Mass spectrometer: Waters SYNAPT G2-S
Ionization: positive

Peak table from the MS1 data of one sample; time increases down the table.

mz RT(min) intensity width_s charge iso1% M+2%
338.342 9.35 3.2e2 60 - - -
277.103 9.35 3.0e2 64 - - -
214.056 9.35 3.0e2 56 - - -
346.788 9.35 2.9e2 71 - - -
263.160 9.35 2.8e2 32 - - -
121.040 9.35 2.6e2 92 - - -
107.967 9.35 2.6e2 40 - - -
291.965 9.35 2.4e2 48 - - -
372.066 9.43 2.6e3 56 1 18 -
275.991 9.43 1.2e3 45 - - -
179.064 9.43 1.1e3 258 - - -
230.248 9.43 8.5e2 91 - - -
176.041 9.43 7.7e2 48 - - -
320.863 9.43 7.5e2 140 - - -
319.260 9.43 5.7e2 20 - - -
236.997 9.43 5.4e2 28 - - -
501.374 9.43 4.2e2 16 - - -
241.177 9.43 4.1e2 71 - - -
235.130 9.43 3.7e2 43 - - -
134.019 9.43 3.6e2 25 - - -
365.104 9.43 3.5e2 68 - - -
310.834 9.43 3.4e2 69 - - -
289.125 9.43 3.2e2 73 - - -
304.299 9.43 2.9e2 41 - - -
189.052 9.43 2.7e2 28 - - -
508.040 9.43 2.0e2 21 - - -
184.889 9.49 3.3e3 100 - - -
114.066 9.49 2.1e3 107 - - -
132.077 9.49 1.6e3 79 - - -
327.228 9.49 1.4e3 16 - - -
187.126 9.49 1.2e3 144 - - -
138.055 9.49 7.3e2 92 - - -
200.863 9.49 6.5e2 88 - - -
317.121 9.49 6.0e2 32 - - -
388.042 9.49 5.1e2 36 - - -
517.333 9.49 3.5e2 53 - - -
329.229 9.49 3.5e2 45 - - -
100.076 9.49 3.5e2 84 - - -
436.856 9.49 2.6e2 68 - - -
575.410 9.57 1.9e3 16 - - -
531.383 9.57 1.3e3 35 1 26 -
427.243 9.57 1.2e3 21 - - -
136.048 9.57 1.2e3 87 - - -
352.898 9.57 1.0e3 76 - - -
256.263 9.57 8.5e2 28 - - -
162.112 9.57 5.9e2 81 - - -
229.155 9.57 5.7e2 56 - - -
339.251 9.57 5.4e2 41 - - -
158.030 9.57 4.9e2 89 - - -
178.123 9.57 4.1e2 108 - - -
391.282 9.57 4.0e2 23 - - -
229.105 9.57 3.9e2 200 - - -
373.217 9.57 3.8e2 92 - - -
204.124 9.57 3.7e2 40 - - -
133.077 9.57 3.3e2 56 - - -
310.200 9.57 3.3e2 84 - - -
376.318 9.57 3.2e2 36 - - -
294.005 9.57 2.8e2 88 - - -
155.154 9.57 2.5e2 68 - - -
259.152 9.57 2.1e2 28 - - -
399.307 9.62 2.7e3 36 - - -
282.279 9.62 2.0e3 16 - - -
360.243 9.62 1.3e3 79 - - -
207.110 9.62 8.8e2 163 - - -
444.336 9.62 5.8e2 28 - - -
498.898 9.62 3.7e2 40 - - -
302.078 9.62 3.4e2 87 - - -
269.137 9.62 3.3e2 71 - - -
190.134 9.62 2.9e2 64 - - -
188.119 9.62 2.5e2 51 - - -
181.095 9.62 2.5e2 40 - - -
284.331 9.62 2.4e2 45 - - -
329.193 9.62 2.3e2 44 - - -
165.013 9.62 2.1e2 84 - - -
331.208 9.70 8.8e2 143 - - -
110.071 9.70 6.2e2 69 - - -
270.978 9.70 5.1e2 28 - - -
488.872 9.70 4.6e2 32 - - -
760.821 9.70 3.6e2 56 - - -
151.123 9.70 3.4e2 56 - - -
313.160 9.70 3.2e2 33 - - -
255.122 9.70 3.1e2 39 - - -
343.173 9.70 3.0e2 48 - - -
165.103 9.70 2.9e2 41 - - -
373.070 9.70 2.8e2 52 - - -
139.087 9.70 2.8e2 69 - - -
153.102 9.70 2.3e2 96 - - -
261.131 9.76 1.2e3 139 - - -
216.922 9.76 1.0e3 100 - - -
282.222 9.76 7.3e2 23 - - -
427.300 9.76 6.2e2 15 - - -
273.094 9.76 5.1e2 242 - - -
353.265 9.76 4.8e2 24 - - -
114.091 9.76 3.9e2 112 - - -
221.076 9.76 2.6e2 51 - - -
175.034 9.76 2.4e2 103 - - -
166.135 9.76 2.3e2 64 - - -
199.181 9.82 1.0e3 123 - - -
250.179 9.82 9.0e2 28 - - -
166.097 9.82 7.1e2 72 - - -
343.130 9.82 6.2e2 33 - - -
221.115 9.82 3.2e2 87 - - -
210.084 9.82 2.5e2 75 - - -
291.229 9.82 2.1e2 47 - - -
329.156 9.82 1.7e2 67 - - -
128.953 9.90 5.4e2 92 - - -
446.887 9.90 4.5e2 84 - - -
273.131 9.90 3.6e2 39 - - -
165.139 9.90 2.6e2 36 - - -
195.123 9.90 2.4e2 143 - - -
178.159 9.90 2.4e2 36 - - -
252.876 9.95 8.6e2 128 - - -
125.091 9.95 6.8e2 84 - - -
379.112 9.95 4.7e2 20 - - -
702.861 9.95 4.1e2 115 - - -
107.060 9.95 3.1e2 59 - - -
262.134 9.95 2.9e2 44 - - -
152.107 9.95 1.7e2 16 - - -
311.126 10.03 2.5e3 21 - - -
273.167 10.03 2.4e3 258 1 20 -
301.075 10.03 1.8e3 274 - - -
293.173 10.03 8.7e2 20 - - -
194.118 10.03 8.2e2 73 - - -
162.103 10.03 7.9e2 72 - - -
317.134 10.03 7.4e2 21 - - -
441.295 10.03 7.3e2 64 - - -
309.205 10.03 7.1e2 20 - - -
393.295 10.03 4.8e2 36 - - -
166.085 10.03 3.9e2 36 - - -
335.219 10.03 3.9e2 23 - - -
350.251 10.03 3.4e2 28 - - -
361.245 10.03 3.2e2 24 - - -
271.116 10.03 3.1e2 64 - - -
151.086 10.03 3.1e2 52 - - -
208.112 10.03 2.7e2 67 - - -
175.084 10.03 2.5e2 23 - - -
126.078 10.03 2.3e2 67 - - -
206.191 10.03 2.2e2 59 - - -
771.610 10.03 2.0e2 28 - - -
263.199 10.03 1.9e2 23 - - -
345.187 10.03 1.9e2 23 - - -
137.071 10.09 1.1e3 96 - - -
243.120 10.09 1.0e3 258 - - -
230.142 10.09 1.0e3 143 - - -
185.115 10.09 9.8e2 24 - - -
218.107 10.09 7.9e2 75 - - -
231.125 10.09 5.2e2 24 - - -
157.084 10.09 5.0e2 39 - - -
176.119 10.09 4.5e2 23 - - -
148.112 10.09 3.9e2 128 - - -
126.087 10.09 3.2e2 71 - - -
249.145 10.09 3.1e2 64 - - -
258.140 10.09 3.0e2 56 - - -
199.095 10.09 2.4e2 36 - - -
118.066 10.09 2.3e2 28 - - -
156.042 10.09 2.2e2 114 - - -
299.183 10.09 2.1e2 39 - - -
234.894 10.09 2.0e2 114 - - -
640.817 10.09 1.8e2 44 - - -
255.157 10.09 1.7e2 28 - - -
303.103 10.09 1.5e2 20 - - -
430.912 10.17 1.4e3 84 - - -
363.251 10.17 6.2e2 20 - - -
770.841 10.17 3.1e2 41 - - -
259.095 10.17 3.1e2 39 - - -
245.133 10.17 3.0e2 20 - - -
172.098 10.17 2.7e2 44 - - -
838.837 10.17 2.3e2 75 - - -
333.153 10.17 2.2e2 39 - - -
515.389 10.22 2.5e3 28 - - -
471.365 10.22 1.9e3 16 - - -
427.338 10.22 1.6e3 16 - - -
383.312 10.22 7.1e2 16 - - -
339.287 10.22 4.8e2 28 - - -
220.111 10.22 3.6e2 47 - - -
343.171 10.22 3.5e2 96 - - -
136.022 10.22 3.2e2 131 - - -
139.124 10.22 2.8e2 60 - - -
236.998 10.22 2.0e2 36 - - -
284.330 10.22 2.0e2 36 - - -
582.860 10.22 2.0e2 43 - - -
708.803 10.22 1.8e2 47 - - -
495.339 10.28 1.8e3 12 - - -
123.092 10.28 1.3e3 234 - - -
634.872 10.28 3.7e2 111 - - -
134.071 10.28 2.9e2 97 - - -
524.825 10.28 2.6e2 56 - - -
685.433 10.28 2.0e2 44 - - -
378.898 10.36 6.0e2 32 - - -
446.883 10.36 4.8e2 59 - - -
285.130 10.36 4.8e2 96 - - -
307.150 10.36 3.6e2 36 - - -
190.097 10.36 3.5e2 47 - - -
456.836 10.36 2.8e2 39 - - -
180.068 10.36 2.3e2 32 - - -
650.845 10.36 1.6e2 41 - - -
247.167 10.42 6.4e2 64 - - -
294.937 10.42 5.6e2 92 - - -
258.279 10.42 5.0e2 43 - - -
205.067 10.42 2.9e2 21 - - -
405.172 10.42 2.7e2 47 - - -
336.130 10.42 2.6e2 43 - - -
310.913 10.42 2.6e2 67 - - -
165.139 10.42 2.4e2 16 - - -
524.359 10.49 1.9e3 16 - - -
164.107 10.49 2.5e2 23 - - -
388.039 10.49 2.3e2 70 - - -
514.872 10.49 2.2e2 32 - - -
289.127 10.49 1.7e2 41 - - -
284.909 10.49 1.6e2 20 - - -
315.178 10.55 8.1e2 167 1 34 -
245.136 10.55 4.3e2 162 - - -
399.307 10.55 2.7e2 64 - - -
159.092 10.55 1.7e2 24 - - -
397.327 10.63 2.4e3 31 - - -
429.240 10.63 1.9e3 15 - - -
144.081 10.63 5.0e2 250 - - -
167.079 10.63 3.7e2 111 - - -
221.163 10.63 3.0e2 64 - - -
329.226 10.63 2.0e2 32 - - -
192.113 10.63 2.0e2 39 - - -
187.094 10.69 6.2e2 247 - - -
368.871 10.69 3.9e2 111 - - -
373.222 10.69 3.3e2 36 - - -
780.151 10.69 3.2e2 20 - - -
208.133 10.69 2.3e2 20 - - -
303.141 10.69 1.9e2 31 - - -
553.879 10.74 1.2e3 15 - - -
194.116 10.74 4.3e2 47 - - -
178.124 10.74 3.5e2 31 - - -
758.220 10.74 3.1e2 43 - - -
134.097 10.74 2.6e2 95 - - -
203.129 10.74 2.1e2 24 - - -
120.988 10.74 1.9e2 39 - - -
294.939 10.82 4.2e2 75 - - -
155.155 10.82 2.5e2 51 - - -
422.879 10.82 2.4e2 52 - - -
770.855 10.82 2.3e2 80 - - -
118.066 10.82 2.0e2 52 - - -
259.094 10.82 1.7e2 16 - - -
181.073 10.82 1.2e2 31 - - -
779.156 10.88 2.8e2 16 - - -
150.978 10.88 2.3e2 31 - - -
190.134 10.88 2.2e2 60 - - -
110.060 10.88 1.9e2 55 - - -
174.938 10.96 4.1e2 119 - - -
319.222 10.96 2.1e2 36 - - -
582.399 11.01 1.6e3 16 - - -
206.153 11.01 2.2e2 44 - - -
127.087 11.01 2.0e2 138 - - -
242.925 11.09 1.4e3 107 - - -
420.884 11.09 1.0e3 88 - - -
224.029 11.09 6.0e2 99 - - -
566.886 11.09 6.0e2 87 - - -
351.097 11.09 5.0e2 32 - - -
151.123 11.09 4.0e2 147 - - -
413.323 11.09 3.8e2 39 - - -
221.115 11.09 3.4e2 28 - - -
189.051 11.09 3.1e2 31 - - -
257.099 11.09 2.9e2 151 - - -
171.063 11.09 2.8e2 70 - - -
184.980 11.09 2.7e2 59 - - -
263.161 11.09 2.7e2 47 - - -
204.124 11.09 2.5e2 111 - - -
429.318 11.09 2.1e2 67 - - -
375.251 11.09 2.0e2 39 - - -
126.091 11.09 1.9e2 36 - - -
226.951 11.15 4.1e3 175 1 5 -
158.964 11.15 2.6e3 178 - - -
335.125 11.15 1.9e3 28 - - -
261.110 11.15 1.9e3 28 - - -
457.270 11.15 1.7e3 20 - - -
362.926 11.15 1.5e3 162 - - -
301.141 11.15 1.5e3 23 - - -
311.255 11.15 1.3e3 23 - - -
367.153 11.15 1.1e3 16 - - -
245.099 11.15 1.0e3 151 - - -
271.188 11.15 8.9e2 55 - - -
185.115 11.15 8.9e2 16 - - -
239.089 11.15 8.6e2 20 - - -
138.103 11.15 8.4e2 247 - - -
301.162 11.15 7.8e2 175 - - -
233.078 11.15 7.0e2 24 - - -
692.832 11.15 5.4e2 79 - - -
125.107 11.15 5.3e2 111 - - -
106.951 11.15 5.3e2 178 - - -
287.146 11.15 4.9e2 20 - - -
255.120 11.15 4.4e2 55 - - -
771.609 11.15 4.0e2 36 - - -
107.061 11.15 4.0e2 47 - - -
261.147 11.15 3.9e2 44 - - -
242.848 11.15 3.8e2 55 - - -
147.092 11.15 3.7e2 147 - - -
207.097 11.15 3.4e2 47 - - -
293.210 11.15 3.4e2 23 - - -
436.858 11.15 3.3e2 91 - - -
279.155 11.15 3.2e2 64 - - -
361.146 11.15 3.1e2 106 - - -
283.223 11.15 2.9e2 62 - - -
192.149 11.15 2.9e2 28 - - -
367.142 11.15 2.4e2 39 - - -
217.082 11.15 2.3e2 32 - - -
234.221 11.15 2.0e2 47 - - -
155.118 11.15 1.6e2 83 - - -
215.125 11.20 4.0e3 250 - - -
137.107 11.20 8.0e2 178 - - -
305.156 11.20 4.7e2 52 - - -
350.252 11.20 4.1e2 55 - - -
189.114 11.20 4.1e2 68 - - -
329.194 11.20 3.8e2 36 - - -
221.075 11.20 3.3e2 36 - - -
165.139 11.20 3.0e2 130 - - -
161.019 11.20 2.9e2 152 - - -
337.236 11.20 2.7e2 68 - - -
200.238 11.20 2.6e2 31 - - -
422.884 11.20 2.5e2 67 - - -
277.176 11.20 2.5e2 114 - - -
379.917 11.20 2.3e2 20 - - -
299.182 11.20 2.2e2 68 - - -
234.982 11.20 2.0e2 20 - - -
326.378 11.20 1.9e2 31 - - -
168.113 11.20 1.6e2 23 - - -
271.151 11.28 9.3e2 139 - - -
259.153 11.28 2.7e2 80 - - -
214.252 11.28 2.3e2 127 - - -
310.913 11.28 1.9e2 67 - - -
179.117 11.28 1.8e2 52 - - -
231.098 11.28 1.3e2 24 - - -
378.900 11.34 6.1e2 75 - - -
192.138 11.34 2.7e2 131 - - -
126.086 11.34 2.4e2 114 - - -
307.188 11.34 2.3e2 123 - - -
181.095 11.34 2.0e2 78 - - -
368.425 11.34 1.9e2 91 - - -
446.887 11.42 4.7e2 55 - - -
772.614 11.42 3.7e2 49 - - -
156.080 11.42 3.0e2 126 - - -
302.167 11.42 2.7e2 55 - - -
745.590 11.42 2.5e2 55 - - -
181.108 11.42 1.6e2 23 - - -
336.838 11.42 1.3e2 28 - - -
357.146 11.48 1.3e3 28 - - -
375.211 11.48 4.0e2 36 - - -
684.199 11.48 3.4e2 63 - - -
143.118 11.48 1.5e2 32 - - -
229.156 11.55 3.5e2 52 - - -
178.134 11.55 3.4e2 194 - - -
178.159 11.55 2.6e2 119 - - -
136.076 11.55 2.6e2 99 - - -
760.818 11.55 2.5e2 43 - - -
100.076 11.55 1.5e2 36 - - -
318.127 11.55 1.3e2 28 - - -
220.108 11.61 3.3e2 43 - - -
141.102 11.61 1.8e2 52 - - -
640.943 11.67 5.9e2 20 - - -
378.896 11.67 5.6e2 36 - - -
640.444 11.67 4.0e2 15 - - -
189.112 11.67 3.9e2 55 - - -
167.118 11.67 3.8e2 122 - - -
360.363 11.67 2.6e2 24 - - -
361.240 11.67 2.0e2 44 - - -
174.082 11.74 8.8e2 80 - - -
215.089 11.74 8.0e2 250 - - -
150.103 11.74 7.1e2 166 - - -
355.151 11.74 7.0e2 20 - - -
393.296 11.74 6.1e2 16 - - -
232.170 11.74 4.0e2 36 - - -
514.875 11.74 3.1e2 20 - - -
152.082 11.74 2.8e2 107 - - -
336.128 11.74 2.6e2 36 - - -
287.149 11.74 2.2e2 31 - - -
239.088 11.80 7.2e2 36 - - -
216.127 11.80 5.6e2 60 - - -
262.113 11.80 3.1e2 83 - - -
309.202 11.80 2.9e2 76 - - -
175.035 11.80 2.7e2 47 - - -
271.115 11.80 2.5e2 43 - - -
335.217 11.80 2.4e2 40 - - -
412.852 11.80 2.4e2 47 - - -
299.110 11.80 2.4e2 72 - - -
162.129 11.80 2.0e2 28 - - -
159.100 11.80 1.8e2 31 - - -
111.092 11.88 6.9e2 158 - - -
289.152 11.88 4.1e2 44 - - -
150.091 11.88 3.5e2 75 - - -
261.147 11.88 3.4e2 31 - - -
153.102 11.88 2.8e2 49 - - -
180.067 11.88 2.4e2 36 - - -
339.157 11.88 1.3e2 24 - - -
283.975 11.88 1.3e2 28 - - -
139.087 11.94 3.4e2 52 - - -
150.977 11.94 2.2e2 62 - - -
344.866 11.94 2.1e2 63 - - -
237.109 11.94 1.8e2 43 - - -
233.101 11.94 1.4e2 44 - - -
469.326 12.01 7.7e2 28 - - -
289.154 12.01 6.1e2 47 - - -
355.280 12.01 6.0e2 32 - - -
669.462 12.01 5.3e2 16 2 68 -
666.985 12.01 4.9e2 23 - - -
